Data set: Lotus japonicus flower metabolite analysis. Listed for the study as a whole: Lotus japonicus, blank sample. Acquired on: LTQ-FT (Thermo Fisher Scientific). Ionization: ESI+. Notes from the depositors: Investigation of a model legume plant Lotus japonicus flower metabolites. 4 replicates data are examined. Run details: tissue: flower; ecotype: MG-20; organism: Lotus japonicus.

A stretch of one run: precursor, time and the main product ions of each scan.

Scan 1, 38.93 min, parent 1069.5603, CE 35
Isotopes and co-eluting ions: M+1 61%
922.8792: 37
906.9775: 14
888.8970: 6
760.7971: 26
742.8544: 79
730.9592: 19
725.0573: 100
713.1625: 5
617.2677: 4
599.3309: 12
585.0432: 27
581.3773: 53
567.2411: 33
566.6331: 14
549.1402: 6
441.1136: 12
423.3427: 54

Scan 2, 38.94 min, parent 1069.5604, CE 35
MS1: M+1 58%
923.0872: 50
907.0913: 16
888.8235: 9
761.0181: 25
742.9366: 71
742.2523: 11
731.1924: 18
730.5521: 8
725.2322: 100
724.5979: 14
599.2787: 9
585.2051: 18
584.5410: 5
581.4202: 65
580.8151: 9
567.1664: 47
566.3608: 11
549.3672: 6
441.3252: 10
423.4472: 69
405.3499: 13

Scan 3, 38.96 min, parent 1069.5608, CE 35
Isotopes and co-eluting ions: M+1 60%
923.2262: 46
922.4865: 5
906.9376: 14
760.8821: 19
743.0759: 62
742.2566: 9
731.3137: 13
730.7081: 7
725.1523: 100
599.3077: 8
585.0570: 24
581.4750: 48
580.8722: 5
566.9017: 49
549.2907: 5
441.2695: 6
423.2845: 58
405.3049: 9

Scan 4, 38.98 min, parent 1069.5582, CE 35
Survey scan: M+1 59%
923.0355: 64
907.0306: 19
893.2028: 4
888.9811: 4
760.9789: 33
743.1367: 76
742.4135: 20
730.9834: 24
725.2934: 100
724.6427: 8
599.3048: 12
585.1678: 37
584.4015: 5
581.4362: 59
567.0729: 58
549.0110: 8
441.1770: 13
423.3119: 77
405.2992: 12
365.3350: 5

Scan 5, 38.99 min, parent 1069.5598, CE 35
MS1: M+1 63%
923.0812: 72
922.4333: 9
907.1816: 13
888.6195: 6
760.8381: 21
743.0206: 67
742.3424: 12
731.1801: 22
725.3152: 100
724.7107: 14
599.4480: 11
584.8806: 25
581.4025: 57
567.1078: 50
566.3357: 5
549.0645: 7
441.3789: 13
423.2490: 64
405.3297: 14

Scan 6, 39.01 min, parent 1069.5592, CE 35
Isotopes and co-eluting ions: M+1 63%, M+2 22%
923.0177: 98
907.1056: 11
888.8698: 9
760.9603: 19
743.0985: 61
742.3993: 9
731.1583: 20
725.1529: 100
713.3328: 5
599.2103: 11
584.8613: 24
581.3555: 58
566.9504: 67
549.2054: 7
441.3502: 11
423.2827: 55
405.2585: 12

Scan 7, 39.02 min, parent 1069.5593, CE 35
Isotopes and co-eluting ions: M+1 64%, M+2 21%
923.0585: 100
906.8884: 5
761.0209: 13
743.0536: 38
742.2849: 6
731.1429: 16
725.0808: 67
599.3201: 9
585.2779: 11
584.6730: 7
581.3040: 45
567.0590: 39
549.2181: 6
441.1621: 8
423.3721: 40
405.3790: 9

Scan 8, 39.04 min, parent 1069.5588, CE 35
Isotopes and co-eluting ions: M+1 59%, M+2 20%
923.1045: 100
907.3362: 6
761.1841: 9
760.5145: 4
742.9958: 43
731.1683: 15
725.1108: 68
599.1478: 10
585.1436: 15
581.3159: 46
567.1414: 45
566.3622: 5
549.0116: 7
441.2820: 9
423.4587: 41
405.4118: 10

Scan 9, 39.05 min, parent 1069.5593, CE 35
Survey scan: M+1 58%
923.0457: 100
907.1449: 6
760.8395: 10
743.0845: 37
742.3644: 7
731.2021: 12
725.0861: 67
599.2963: 7
585.0327: 16
581.2999: 35
567.0760: 37
549.0114: 5
441.2990: 5
423.3405: 37
405.3574: 6

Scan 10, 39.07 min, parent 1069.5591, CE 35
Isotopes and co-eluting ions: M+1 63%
923.1163: 100
760.9183: 9
742.8892: 40
731.2251: 11
725.0624: 68
599.1273: 7
585.2616: 7
584.6187: 6
581.2550: 39
567.1023: 39
549.1704: 5
441.3668: 5
423.3908: 39
405.5005: 8

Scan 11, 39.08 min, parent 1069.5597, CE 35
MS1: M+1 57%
923.0592: 100
761.1725: 6
760.5632: 4
743.1785: 24
742.4724: 9
731.1069: 9
725.1925: 59
599.2944: 9
584.8905: 13
581.3593: 33
567.0908: 33
566.3960: 5
441.3887: 4
423.3705: 39
405.3701: 7

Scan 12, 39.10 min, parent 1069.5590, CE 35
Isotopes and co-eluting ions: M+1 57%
923.1132: 100
907.1420: 5
760.9543: 7
743.0504: 28
742.3690: 4
731.1475: 11
725.2141: 60
599.3181: 8
584.8155: 13
581.4486: 36
567.0570: 36
549.0182: 4
441.2147: 5
423.3415: 38
405.4237: 10

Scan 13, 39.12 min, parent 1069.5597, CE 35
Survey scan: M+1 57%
923.0542: 100
907.0851: 4
761.0299: 6
742.9230: 25
742.2328: 7
731.0013: 13
725.0640: 58
599.2418: 8
585.3619: 7
584.7030: 8
581.3529: 35
567.1219: 33
549.1982: 4
441.2265: 6
423.3833: 41
405.4070: 8

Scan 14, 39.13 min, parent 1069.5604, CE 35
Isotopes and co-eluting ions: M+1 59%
923.1924: 100
922.5844: 10
907.0442: 5
760.8763: 10
743.1411: 32
742.4333: 8
730.9574: 14
725.1481: 70
713.3594: 4
599.2076: 5
585.1852: 18
581.3313: 42
566.9974: 48
549.0552: 5
441.3524: 6
423.4330: 46
405.2957: 9

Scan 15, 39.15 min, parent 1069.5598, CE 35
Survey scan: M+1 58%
923.2585: 100
922.6144: 16
907.1287: 6
761.0629: 9
742.9319: 36
731.1464: 12
725.3019: 57
724.6486: 14
599.2601: 6
585.1442: 16
581.3941: 37
567.1996: 38
566.5676: 8
441.2189: 7
423.4460: 44
405.3307: 11

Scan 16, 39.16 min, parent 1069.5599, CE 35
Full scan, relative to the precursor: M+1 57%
923.2010: 100
907.1549: 5
761.0791: 10
743.0314: 31
742.3405: 4
731.0486: 13
725.1487: 58
599.2871: 8
585.0024: 13
581.3544: 41
566.9434: 38
549.0573: 5
441.4271: 5
423.4469: 39
405.4057: 10

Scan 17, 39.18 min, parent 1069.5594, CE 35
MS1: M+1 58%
923.1200: 100
760.6082: 6
743.1254: 26
742.4379: 5
731.0807: 12
725.1323: 57
599.2776: 8
584.9605: 14
581.5001: 35
566.9480: 33
549.1757: 4
441.4023: 5
423.3801: 39
405.4827: 8

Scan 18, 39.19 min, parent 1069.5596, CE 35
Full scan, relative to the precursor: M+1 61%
923.1245: 100
907.0063: 5
761.1547: 8
743.1949: 22
742.5251: 7
730.8348: 7
725.0909: 62
599.2440: 7
584.9612: 17
581.3993: 36
567.0469: 32
549.1886: 6
441.3638: 6
423.4303: 40
405.3060: 8

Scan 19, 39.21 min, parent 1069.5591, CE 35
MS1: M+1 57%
923.1161: 100
922.4991: 6
907.1971: 5
760.8159: 11
742.8321: 34
731.0191: 9
725.0554: 63
599.4042: 8
585.0885: 12
584.4219: 5
581.3339: 41
567.0066: 44
566.3657: 4
548.9919: 6
441.2491: 5
423.2994: 42
405.4760: 8

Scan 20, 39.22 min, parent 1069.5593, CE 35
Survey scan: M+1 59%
923.0935: 100
907.2775: 6
761.0212: 7
743.0254: 27
731.0200: 11
725.1042: 62
599.4259: 8
585.1351: 15
581.2607: 41
566.9526: 39
549.1433: 6
441.2219: 7
423.3346: 44
405.3990: 9

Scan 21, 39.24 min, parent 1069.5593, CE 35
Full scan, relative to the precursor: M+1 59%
923.0803: 100
761.0551: 9
743.0986: 28
742.4543: 8
731.0541: 12
725.1359: 77
599.3292: 9
585.0596: 17
581.3499: 41
566.9998: 40
566.3577: 7
549.0919: 6
441.3393: 10
423.3705: 43
405.3991: 12

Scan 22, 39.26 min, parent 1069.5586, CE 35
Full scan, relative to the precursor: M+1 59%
923.2025: 100
907.0901: 5
760.6075: 4
743.1796: 24
742.5786: 7
731.1876: 10
725.0751: 58
599.2508: 6
584.9628: 15
581.4044: 36
567.1604: 36
566.4973: 4
441.1955: 5
423.3575: 39
405.3988: 6

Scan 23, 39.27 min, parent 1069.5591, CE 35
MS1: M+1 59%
923.1139: 100
761.0464: 8
742.9149: 31
731.0181: 12
725.1457: 61
599.3251: 8
585.2052: 11
581.2950: 38
566.9808: 40
423.4196: 38
405.3700: 8

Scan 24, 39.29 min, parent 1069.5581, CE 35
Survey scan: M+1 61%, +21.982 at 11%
923.1179: 100
760.9282: 8
742.9863: 37
731.1667: 13
725.1293: 67
599.2665: 7
585.0397: 18
581.3850: 37
566.9674: 43
549.2257: 4
441.3815: 6
423.3625: 40
405.4247: 9

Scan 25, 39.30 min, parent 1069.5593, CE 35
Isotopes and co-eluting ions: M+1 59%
923.1387: 100
906.9791: 6
761.0905: 5
743.0377: 30
742.4167: 5
731.0361: 14
725.1251: 68
599.3088: 8
584.9679: 15
581.4031: 39
566.9193: 33
441.4072: 7
423.4311: 39
405.3580: 9

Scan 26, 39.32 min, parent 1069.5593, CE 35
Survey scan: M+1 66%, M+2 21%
923.2789: 100
922.6725: 25
761.0201: 13
743.0125: 36
742.3522: 7
730.9620: 13
725.0924: 65
724.4531: 4
599.3958: 8
584.9313: 19
581.3069: 48
566.9788: 45
549.1068: 5
441.1662: 8
423.3693: 49
405.3992: 11

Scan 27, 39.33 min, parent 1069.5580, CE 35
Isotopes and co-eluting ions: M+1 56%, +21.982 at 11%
923.2319: 100
922.5889: 7
907.0267: 6
761.0502: 9
742.8961: 38
731.0735: 14
725.1408: 70
599.2674: 8
584.8528: 16
581.3115: 38
567.1852: 41
566.4166: 5
549.2960: 5
441.2653: 6
423.3806: 40
405.3994: 9

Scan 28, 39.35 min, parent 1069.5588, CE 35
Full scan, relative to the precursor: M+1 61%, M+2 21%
923.0552: 100
760.7980: 8
742.9808: 28
742.3551: 7
731.0887: 15
725.1124: 63
599.2264: 5
584.9388: 15
581.2507: 37
567.1997: 32
566.5865: 5
549.1944: 6
441.2970: 5
423.3418: 38
405.3953: 7

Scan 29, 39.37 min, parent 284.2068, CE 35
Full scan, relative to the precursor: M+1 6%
240.1930: 8
239.1099: 100

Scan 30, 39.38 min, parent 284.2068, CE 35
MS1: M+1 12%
240.1333: 8
239.1313: 100

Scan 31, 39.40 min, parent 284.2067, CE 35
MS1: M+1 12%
240.0931: 8
239.1037: 100

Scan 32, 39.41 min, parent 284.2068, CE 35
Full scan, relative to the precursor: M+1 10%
240.2035: 8
239.1279: 100

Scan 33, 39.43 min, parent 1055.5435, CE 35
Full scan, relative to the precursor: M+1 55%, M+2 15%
923.1328: 38
761.1034: 9
743.0275: 40
742.4016: 5
725.1461: 100
599.2780: 12
585.0278: 14
581.4338: 62
566.9017: 54
549.0048: 5
441.2639: 5
423.3524: 64
405.3855: 14

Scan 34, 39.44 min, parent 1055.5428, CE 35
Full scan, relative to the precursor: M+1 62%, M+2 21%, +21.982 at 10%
923.2172: 33
760.8354: 12
743.0031: 46
725.0345: 100
617.3398: 4
599.3546: 15
584.8842: 14
581.2845: 58
567.0061: 50
549.0555: 7
423.4122: 60
405.4617: 17

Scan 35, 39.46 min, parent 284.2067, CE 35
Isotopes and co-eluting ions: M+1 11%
240.2465: 9
239.1490: 100

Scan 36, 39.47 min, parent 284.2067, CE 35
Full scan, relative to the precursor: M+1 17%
240.0943: 9
239.1088: 100

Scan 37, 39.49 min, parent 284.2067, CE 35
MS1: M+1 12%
240.1964: 9
239.1227: 100

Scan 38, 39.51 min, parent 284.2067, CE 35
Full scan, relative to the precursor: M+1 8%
240.1589: 9
239.1709: 100

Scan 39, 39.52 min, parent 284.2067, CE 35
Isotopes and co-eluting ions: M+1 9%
240.2081: 8
239.1497: 100

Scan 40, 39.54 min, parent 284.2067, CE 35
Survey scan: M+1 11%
240.1748: 9
239.1250: 100

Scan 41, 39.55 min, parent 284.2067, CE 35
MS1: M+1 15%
240.0802: 8
239.1027: 100

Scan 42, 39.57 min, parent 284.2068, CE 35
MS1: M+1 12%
240.0947: 8
239.0744: 100

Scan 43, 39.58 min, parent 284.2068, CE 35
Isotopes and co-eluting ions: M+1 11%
240.2091: 9
239.1303: 100

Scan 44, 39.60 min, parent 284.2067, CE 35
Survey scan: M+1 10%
240.0856: 8
239.0724: 100

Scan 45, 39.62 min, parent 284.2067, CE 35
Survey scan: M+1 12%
240.1151: 10
239.1411: 100

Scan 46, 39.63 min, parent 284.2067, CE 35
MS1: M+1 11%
240.1907: 7
239.1171: 100

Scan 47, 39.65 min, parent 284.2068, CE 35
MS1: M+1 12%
240.2161: 9
239.1350: 100

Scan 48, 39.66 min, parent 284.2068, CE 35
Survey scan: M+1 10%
240.1645: 9
239.1404: 100

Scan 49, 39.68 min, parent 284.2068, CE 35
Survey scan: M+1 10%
240.0802: 8
239.1321: 100

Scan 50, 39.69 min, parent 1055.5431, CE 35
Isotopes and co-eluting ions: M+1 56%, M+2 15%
1018.0243: 4
925.9373: 7
922.9712: 21
893.1597: 11
761.1791: 21
760.5277: 7
745.7296: 8
743.1744: 52
742.5142: 21
725.0781: 100
713.4966: 8
599.3611: 12
585.0458: 12
581.4438: 76
567.1418: 60
566.2808: 11
441.0467: 8
423.4279: 81
405.4319: 11

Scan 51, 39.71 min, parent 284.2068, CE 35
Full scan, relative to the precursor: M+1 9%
240.1977: 6
239.1006: 100

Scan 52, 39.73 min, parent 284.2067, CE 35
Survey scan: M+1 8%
240.1380: 8
239.0830: 100

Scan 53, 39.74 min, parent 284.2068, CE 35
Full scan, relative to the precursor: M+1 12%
240.0710: 9
239.1161: 100

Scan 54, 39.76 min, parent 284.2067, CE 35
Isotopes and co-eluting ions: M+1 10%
240.0564: 8
239.0940: 100

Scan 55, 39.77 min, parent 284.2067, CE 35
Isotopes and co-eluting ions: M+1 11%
240.1837: 9
239.0861: 100

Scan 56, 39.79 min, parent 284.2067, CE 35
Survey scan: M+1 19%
240.0804: 9
239.0692: 100

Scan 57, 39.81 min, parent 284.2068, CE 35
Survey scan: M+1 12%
240.1185: 9
239.1292: 100

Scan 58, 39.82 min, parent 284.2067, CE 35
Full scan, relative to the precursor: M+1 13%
240.0982: 7
239.0943: 100

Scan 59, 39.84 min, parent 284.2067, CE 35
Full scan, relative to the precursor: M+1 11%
240.0806: 9
239.1259: 100

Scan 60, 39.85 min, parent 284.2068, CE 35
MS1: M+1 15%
240.0741: 9
239.0941: 100

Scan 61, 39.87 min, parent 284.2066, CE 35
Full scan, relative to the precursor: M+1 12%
240.1687: 7
239.1682: 100

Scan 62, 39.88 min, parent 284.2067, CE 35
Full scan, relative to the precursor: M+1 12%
240.1521: 7
239.1468: 100

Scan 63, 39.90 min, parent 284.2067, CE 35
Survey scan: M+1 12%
240.1871: 8
239.1057: 100
